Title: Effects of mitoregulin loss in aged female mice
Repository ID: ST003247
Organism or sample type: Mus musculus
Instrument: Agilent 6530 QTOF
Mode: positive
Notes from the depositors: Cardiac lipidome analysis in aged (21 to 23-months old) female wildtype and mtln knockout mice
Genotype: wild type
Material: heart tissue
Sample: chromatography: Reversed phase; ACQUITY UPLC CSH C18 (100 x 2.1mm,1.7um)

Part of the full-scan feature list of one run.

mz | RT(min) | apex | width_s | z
390.277 | 3.19 | 3.8e3 | 14 | 1
397.376 | 3.19 | 2.3e3 | 14 | -
484.362 | 3.21 | 4.7e3 | 4 | 1
780.975 | 3.22 | 3.8e3 | 12 | 2
226.181 | 3.22 | 3.5e3 | 7 | -
228.196 | 3.23 | 1.1e4 | 7 | 1
151.096 | 3.23 | 6.4e3 | 232 | 1
488.410 | 3.23 | 3.1e3 | 8 | 1
546.355 | 3.23 | 2.0e3 | 9 | 1
649.434 | 3.24 | 1.9e3 | 23 | -
526.370 | 3.25 | 5.3e3 | 11 | -
541.354 | 3.25 | 2.2e3 | 36 | -
527.475 | 3.26 | 2.3e3 | 6 | -
594.036 | 3.26 | 1.8e3 | 14 | -
716.356 | 3.29 | 1.0e4 | 6 | 1
512.337 | 3.31 | 2.1e3 | 11 | -
200.164 | 3.35 | 1.1e4 | 7 | 1
198.148 | 3.35 | 4.8e3 | 6 | -
648.388 | 3.35 | 2.5e3 | 6 | -
634.422 | 3.36 | 1.3e4 | 77 | -
464.410 | 3.36 | 1.1e4 | 8 | 1
604.364 | 3.37 | 1.8e4 | 8 | 1
576.332 | 3.37 | 9.8e3 | 9 | 1
1078.567 | 3.37 | 6.4e3 | 6 | 1
630.380 | 3.37 | 6.3e3 | 9 | 1
397.206 | 3.37 | 3.1e3 | 9 | -
664.886 | 3.37 | 2.0e3 | 8 | 2
646.416 | 3.37 | 1.9e3 | 10 | -
648.393 | 3.38 | 2.5e3 | 7 | -
300.289 | 3.39 | 6.9e3 | 7 | 1
541.031 | 3.41 | 2.0e3 | 4 | -
831.489 | 3.42 | 4.2e3 | 8 | 2
554.676 | 3.42 | 2.7e3 | 4 | 3
380.277 | 3.43 | 1.5e4 | 11 | -
228.195 | 3.43 | 1.2e4 | 7 | 1
462.292 | 3.43 | 6.4e3 | 13 | 2
244.191 | 3.43 | 5.1e3 | 6 | 1
250.178 | 3.43 | 3.6e3 | 5 | -
221.173 | 3.43 | 2.4e3 | 6 | -
616.052 | 3.44 | 2.7e4 | 12 | 3
